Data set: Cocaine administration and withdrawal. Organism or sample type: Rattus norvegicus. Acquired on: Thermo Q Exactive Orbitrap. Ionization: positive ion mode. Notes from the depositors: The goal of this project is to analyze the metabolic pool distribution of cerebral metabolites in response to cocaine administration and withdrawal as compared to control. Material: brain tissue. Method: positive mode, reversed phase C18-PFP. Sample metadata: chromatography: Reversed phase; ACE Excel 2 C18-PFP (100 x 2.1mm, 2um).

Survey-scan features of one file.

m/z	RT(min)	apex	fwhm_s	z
631.5	4.74	1.2e5	2	-
527.6	4.74	1.1e5	2	-
242.3	4.74	9.9e4	2	-
535.8	4.74	9.6e4	3	1
793.2	4.74	7.6e4	2	1
628.1	4.74	7.4e4	2	-
240.2	4.74	7.1e4	4	-
625.8	4.74	6.8e4	3	1
643.7	4.74	6.6e4	3	-
624.6	4.74	6.0e4	2	-
524.5	4.74	4.9e4	3	-
526.2	4.74	4.8e4	3	-
525.5	4.74	3.2e4	3	-
542.2	4.75	1.4e5	2	-
634.7	4.75	9.3e4	2	-
543.1	4.75	9.2e4	2	-
532.2	4.75	7.8e4	2	-
188.1	4.75	6.8e4	3	-
540.4	4.75	5.9e4	3	-
636.5	4.75	5.7e4	3	1
633.3	4.75	5.1e4	4	-
533.3	4.75	4.8e4	4	-
260.1	4.75	4.6e4	2	-
531.1	4.75	4.1e4	2	-
523.2	4.75	3.6e4	4	-
539.2	4.75	8.4e4	2	1
244.2	4.75	7.8e4	2	-
543.9	4.75	7.6e4	2	1
652.3	4.75	6.6e4	2	1
645.6	4.75	4.8e4	2	-
804.3	4.75	4.4e4	2	-
245.2	4.75	3.8e4	2	-
548.0	4.75	3.6e4	2	-
815.4	4.75	3.3e4	2	1
554.9	4.75	3.0e4	4	-
664.7	4.76	1.2e5	2	1
550.4	4.76	1.1e5	3	1
657.9	4.76	7.2e4	2	-
657.0	4.76	6.6e4	2	-
654.3	4.76	5.8e4	2	-
175.1	4.76	5.7e4	32	-
546.7	4.76	5.4e4	2	-
561.4	4.76	5.2e4	4	-
554.3	4.76	4.9e4	3	-
655.4	4.76	4.9e4	2	-
661.2	4.76	4.8e4	3	-
649.1	4.76	4.5e4	2	-
548.5	4.76	3.7e4	3	-
556.0	4.76	3.6e4	2	-
562.7	4.76	3.5e4	2	-
826.2	4.76	3.1e4	2	-
650.8	4.76	3.1e4	3	-
557.7	4.77	1.1e5	3	1
565.2	4.77	9.7e4	2	-
379.2	4.77	7.1e4	2	1
566.1	4.77	6.2e4	2	1
656.3	4.77	5.4e4	2	-
674.4	4.77	5.3e4	2	-
682.2	4.77	5.0e4	2	-
268.3	4.77	4.8e4	4	-
272.1	4.77	4.1e4	3	-
555.5	4.77	3.7e4	3	-
401.3	4.77	3.5e4	3	-
671.6	4.77	3.2e4	2	-
571.6	4.77	1.3e5	2	-
572.4	4.77	9.2e4	2	1
395.3	4.77	7.2e4	3	-
683.1	4.77	5.9e4	1	1
568.8	4.77	5.9e4	3	1
678.8	4.77	5.5e4	2	-
691.1	4.77	5.0e4	2	1
487.3	4.77	3.2e4	3	-
670.0	4.77	3.0e4	2	1
580.8	4.78	6.0e4	1	1
426.1	4.78	5.8e4	2	-
586.1	4.78	4.7e4	3	-
575.8	4.78	4.0e4	3	-
586.3	4.79	6.8e4	2	-
601.1	4.79	4.6e4	4	-
576.4	4.79	4.2e4	2	-
602.0	4.79	3.9e4	3	-
587.9	4.79	3.3e4	3	-
595.3	4.79	3.2e4	3	-
228.2	4.80	1.2e5	3	-
338.1	4.80	6.5e4	2	-
593.8	4.80	5.6e4	3	-
282.3	4.80	4.4e4	3	-
244.2	4.82	1.2e5	2	-
422.3	4.82	3.5e4	3	-
409.2	4.83	6.4e4	3	-
255.3	4.83	3.4e4	6	-
207.0	4.84	8.6e4	3	-
336.3	4.84	4.2e4	3	-
268.8	4.84	3.8e4	5	-
187.0	4.85	9.5e4	50	-
398.0	4.86	9.7e4	5	1
403.1	4.87	3.0e4	12	-
348.2	4.87	5.4e4	3	-
219.1	4.87	5.3e4	3	-
214.3	4.87	4.2e4	3	-
404.1	4.87	3.6e4	3	-
934.7	4.87	3.4e4	2	-
284.1	4.88	6.1e4	2	-
206.2	4.89	8.7e4	2	-
218.1	4.89	5.5e4	6	-
384.4	4.89	3.5e4	6	-
283.0	4.89	3.4e4	3	-
570.6	4.89	3.4e4	3	-
172.4	4.90	6.2e4	4	-
95.2	4.90	3.0e4	4	-
230.1	4.92	4.5e4	4	-
329.1	4.92	6.1e4	3	-
345.9	4.92	5.5e4	3	-
327.1	4.92	5.0e4	3	-
595.6	4.92	3.5e4	3	-
376.3	4.93	4.8e4	4	-
292.2	4.93	4.8e4	2	-
349.2	4.93	3.2e4	13	-
454.3	4.93	3.1e4	3	-
263.0	4.94	1.0e5	3	-
253.1	4.94	9.1e4	3	-
405.4	4.94	6.3e4	2	1
310.4	4.94	4.7e4	3	-
277.0	4.94	4.2e4	3	-
275.1	4.94	3.8e4	4	-
345.1	4.94	3.4e4	5	-
359.3	4.94	3.2e4	4	-
446.2	4.94	3.1e4	7	-
599.6	4.94	3.0e4	3	-
354.1	4.94	3.0e4	8	-
270.1	4.95	9.3e4	3	-
415.2	4.95	3.5e4	5	-
415.4	4.95	3.7e4	4	-
436.2	4.95	3.2e4	5	-
244.1	4.96	8.3e4	2	-
505.6	4.97	7.1e4	5	-
561.8	4.97	3.2e4	3	-
268.1	4.97	7.5e4	2	-
294.1	4.98	7.1e4	3	-
422.2	4.98	3.3e4	4	-
201.0	4.99	8.4e4	11	-
467.4	4.99	8.2e4	2	-
451.2	4.99	7.4e4	2	1
473.4	4.99	6.9e4	2	1
238.0	4.99	3.7e4	3	-
315.2	4.99	3.4e4	8	-
497.5	4.99	3.3e4	3	-
293.0	4.99	3.2e4	5	-
498.2	5.00	1.4e5	2	1
248.1	5.00	8.4e4	3	-
343.3	5.00	7.2e4	2	-
231.2	5.00	7.1e4	5	-
194.2	5.00	5.8e4	4	-
350.2	5.00	5.6e4	3	-
338.2	5.00	5.5e4	2	-
274.2	5.00	4.2e4	9	-
466.1	5.00	3.9e4	3	-
497.2	5.00	3.5e4	3	-
394.4	5.00	3.3e4	2	-
196.8	5.01	1.3e5	28	-
246.1	5.01	6.9e4	4	-
250.1	5.01	4.4e4	3	-
304.1	5.02	4.9e4	8	-
232.1	5.03	8.8e4	3	-
264.0	5.03	7.3e4	3	-
215.2	5.03	7.3e4	2	-
269.0	5.03	5.0e4	10	-
303.2	5.03	3.1e4	5	-
326.5	5.04	1.2e5	2	-
221.2	5.04	5.1e4	6	-
86.5	5.04	4.7e4	3	-
262.1	5.04	4.2e4	4	-
258.0	5.04	1.2e5	2	-
254.2	5.04	8.4e4	2	-
288.1	5.04	6.9e4	3	-
241.1	5.04	6.2e4	2	-
237.2	5.04	5.0e4	8	-
337.2	5.04	4.7e4	2	-
293.3	5.04	4.3e4	8	-
299.4	5.05	1.1e5	2	-
332.1	5.05	9.1e4	3	-
294.2	5.05	7.7e4	3	-
195.1	5.05	7.6e4	9	-
446.9	5.06	5.4e4	2	1
271.2	5.07	1.3e5	2	-
598.6	5.07	5.0e4	2	-
216.2	5.07	8.5e4	12	-
239.2	5.07	8.0e4	3	-
233.2	5.07	5.3e4	13	-
373.2	5.07	3.3e4	5	-
526.3	5.07	3.0e4	3	-
383.2	5.08	3.3e4	9	-
461.5	5.08	3.2e4	4	-
558.5	5.08	3.0e4	5	-
96.0	5.09	1.1e5	2	-
251.1	5.09	9.0e4	2	-
339.2	5.09	6.6e4	2	-
389.1	5.09	6.1e4	3	1
391.1	5.09	3.9e4	3	-
285.1	5.10	4.4e4	4	-
525.3	5.10	4.3e4	4	-
519.2	5.10	3.3e4	6	-
284.1	5.10	9.1e4	3	-
329.4	5.10	4.4e4	3	-
400.4	5.10	4.1e4	3	-
261.3	5.11	1.2e5	2	-
519.8	5.11	8.3e4	3	1
454.0	5.11	6.3e4	2	1
302.1	5.11	5.3e4	3	-
539.5	5.11	5.1e4	2	-
400.2	5.11	5.0e4	5	-
545.3	5.11	4.1e4	4	1
459.3	5.11	3.9e4	3	-
570.2	5.12	1.2e5	2	1
325.2	5.12	1.1e5	2	-
341.3	5.12	8.2e4	3	-
426.5	5.12	6.6e4	3	-
523.3	5.12	5.4e4	2	-
374.2	5.12	3.3e4	2	-
538.1	5.12	3.2e4	4	-
502.9	5.12	3.2e4	6	-
388.2	5.13	3.6e4	16	-
534.1	5.13	3.0e4	2	1
228.4	5.14	1.1e5	2	-
244.1	5.14	1.0e5	3	-
275.2	5.14	3.7e4	3	-
351.3	5.15	4.0e4	2	-
616.4	5.15	3.1e4	3	-
225.1	5.15	1.2e5	2	-
259.4	5.15	1.0e5	2	-
265.2	5.15	8.4e4	2	-
243.1	5.15	8.2e4	4	-
276.1	5.15	4.2e4	9	-
242.3	5.15	4.2e4	4	-
428.4	5.16	1.1e5	2	1
344.0	5.16	6.6e4	3	-
236.2	5.16	6.2e4	4	-
327.3	5.16	5.1e4	4	-
345.2	5.16	4.5e4	4	-
328.3	5.16	3.5e4	6	-
575.3	5.16	3.5e4	10	-
595.5	5.16	3.1e4	3	-
383.0	5.17	9.0e4	2	-
646.2	5.17	6.9e4	2	-
669.2	5.17	5.8e4	2	1
104.3	5.17	4.7e4	2	-
322.2	5.17	3.5e4	4	-
563.6	5.17	3.4e4	3	-
420.2	5.17	3.0e4	2	-
95.7	5.17	8.6e4	5	-
105.0	5.17	8.5e4	15	-
377.2	5.17	3.4e4	6	-
468.3	5.17	3.1e4	4	-
320.1	5.18	9.5e4	2	1
296.2	5.18	5.6e4	3	-
574.0	5.18	5.1e4	2	-
466.2	5.18	4.4e4	3	-
298.2	5.18	3.9e4	3	-
487.1	5.18	3.2e4	3	-
650.6	5.19	8.8e4	1	1
297.2	5.19	8.5e4	2	-
277.2	5.19	5.6e4	4	-
603.4	5.19	4.3e4	8	-
649.7	5.19	4.1e4	1	-
282.4	5.19	4.0e4	21	-
500.3	5.19	3.4e4	2	-
579.5	5.19	3.3e4	4	-
417.1	5.19	3.3e4	4	-
482.3	5.19	3.3e4	3	-
617.6	5.19	3.8e4	2	-
642.2	5.20	9.1e4	3	-
343.2	5.20	6.9e4	5	-
643.2	5.20	6.2e4	2	1
347.3	5.20	4.9e4	4	-
431.2	5.20	4.6e4	2	-
441.0	5.20	4.5e4	2	1
346.1	5.20	4.2e4	3	-
440.2	5.20	3.8e4	3	-
611.2	5.20	3.6e4	4	-
595.3	5.20	3.5e4	10	-
679.6	5.20	3.1e4	3	-
456.4	5.21	6.6e4	2	-
457.4	5.21	6.5e4	2	1
533.5	5.21	6.4e4	2	-
249.2	5.21	6.0e4	4	-
376.1	5.21	4.6e4	5	-
193.2	5.22	3.2e4	7	-
360.1	5.23	8.7e4	1	-
365.2	5.23	4.2e4	2	-
508.6	5.23	3.2e4	2	-
611.5	5.23	3.0e4	4	-
314.1	5.23	1.3e5	3	1
319.3	5.23	6.1e4	3	-
284.0	5.24	1.4e5	2	1
423.2	5.24	5.5e4	5	1
255.1	5.24	4.9e4	3	-
603.7	5.24	4.0e4	8	-
605.4	5.24	3.4e4	13	-
270.1	5.24	3.0e4	9	-
262.0	5.25	1.0e5	2	-
268.1	5.25	5.8e4	2	-
286.2	5.25	5.0e4	2	-
629.5	5.25	4.0e4	3	-
287.2	5.25	3.7e4	23	-
444.3	5.25	3.1e4	2	-
301.3	5.25	9.7e4	3	-
906.5	5.25	5.9e4	2	-
149.1	5.25	5.4e4	4	-
783.9	5.25	3.6e4	6	-
905.6	5.25	3.3e4	9	-
606.0	5.25	3.3e4	4	-
639.8	5.25	3.2e4	2	-
91.2	5.25	3.2e4	46	-
561.7	5.25	3.0e4	5	-
794.9	5.25	3.0e4	8	-
289.1	5.26	1.4e5	2	-
461.3	5.26	9.6e4	2	1
329.2	5.26	9.6e4	3	-
445.4	5.26	6.9e4	3	-
646.2	5.26	6.7e4	2	1
420.1	5.26	5.8e4	2	-
422.1	5.26	5.4e4	3	-
392.2	5.26	4.8e4	2	-
421.4	5.26	4.4e4	4	-
406.1	5.26	4.4e4	3	-
429.3	5.26	4.3e4	4	-
425.2	5.26	4.2e4	2	-
446.3	5.26	4.1e4	8	-
463.2	5.26	3.5e4	3	-
476.2	5.26	3.3e4	3	-
912.7	5.26	3.1e4	10	-
299.2	5.27	9.1e4	2	-
333.4	5.27	7.9e4	2	-
288.2	5.27	7.9e4	5	-
271.2	5.27	6.4e4	2	-
219.2	5.27	5.5e4	2	-
654.8	5.27	5.5e4	3	-
300.5	5.27	5.5e4	3	-
611.7	5.27	4.6e4	4	-
254.5	5.27	3.8e4	4	-
893.0	5.27	3.7e4	5	-
714.0	5.27	3.4e4	4	-
549.6	5.27	3.1e4	4	-
338.1	5.28	5.8e4	2	-
617.0	5.28	3.9e4	2	-
419.2	5.28	3.6e4	3	-
494.7	5.28	3.4e4	2	-
538.1	5.29	7.2e4	3	1
195.1	5.29	4.9e4	4	-
554.3	5.29	4.2e4	5	-
343.2	5.29	3.3e4	6	-
506.3	5.29	3.2e4	2	-
555.5	5.29	3.1e4	5	-
233.2	5.29	3.1e4	6	-
602.3	5.29	3.0e4	6	-
399.2	5.30	7.3e4	2	1
274.2	5.30	4.5e4	14	-
490.4	5.30	3.5e4	3	-
881.7	5.30	3.2e4	5	-
623.7	5.30	3.2e4	3	-
552.2	5.30	3.2e4	5	-
604.4	5.30	3.5e4	4	-
512.4	5.30	3.2e4	5	-
669.5	5.30	3.1e4	5	-
573.2	5.30	3.0e4	5	-
458.1	5.31	3.3e4	5	-
340.2	5.32	8.1e4	2	-
345.3	5.32	5.8e4	3	-
264.1	5.32	4.2e4	6	-
619.6	5.32	3.9e4	4	-
663.6	5.32	3.1e4	4	-
268.5	5.32	4.8e4	5	-
310.2	5.32	4.2e4	2	-
308.2	5.32	4.2e4	5	-
371.2	5.33	4.3e4	4	-
516.4	5.33	4.1e4	2	-
621.5	5.33	3.5e4	13	-
273.2	5.34	5.7e4	7	-
893.5	5.34	3.1e4	3	1
257.0	5.34	1.0e5	4	-
718.2	5.34	7.7e4	2	1
906.0	5.34	5.9e4	5	1
241.2	5.34	3.7e4	6	-
881.9	5.34	3.2e4	10	-
662.3	5.35	5.6e4	2	-
911.7	5.35	3.6e4	3	-
550.8	5.36	1.3e5	2	1
309.3	5.36	4.8e4	3	-
663.3	5.36	4.7e4	2	1
357.3	5.36	4.0e4	3	-
358.2	5.36	3.3e4	9	-
612.4	5.36	3.3e4	10	-
401.4	5.36	3.2e4	8	-
630.2	5.37	1.2e5	8	1
295.2	5.37	6.5e4	3	-
312.3	5.37	6.3e4	2	-
160.4	5.37	4.9e4	8	-
576.3	5.37	4.0e4	4	-
88.2	5.37	3.4e4	13	-
402.3	5.37	3.3e4	9	-
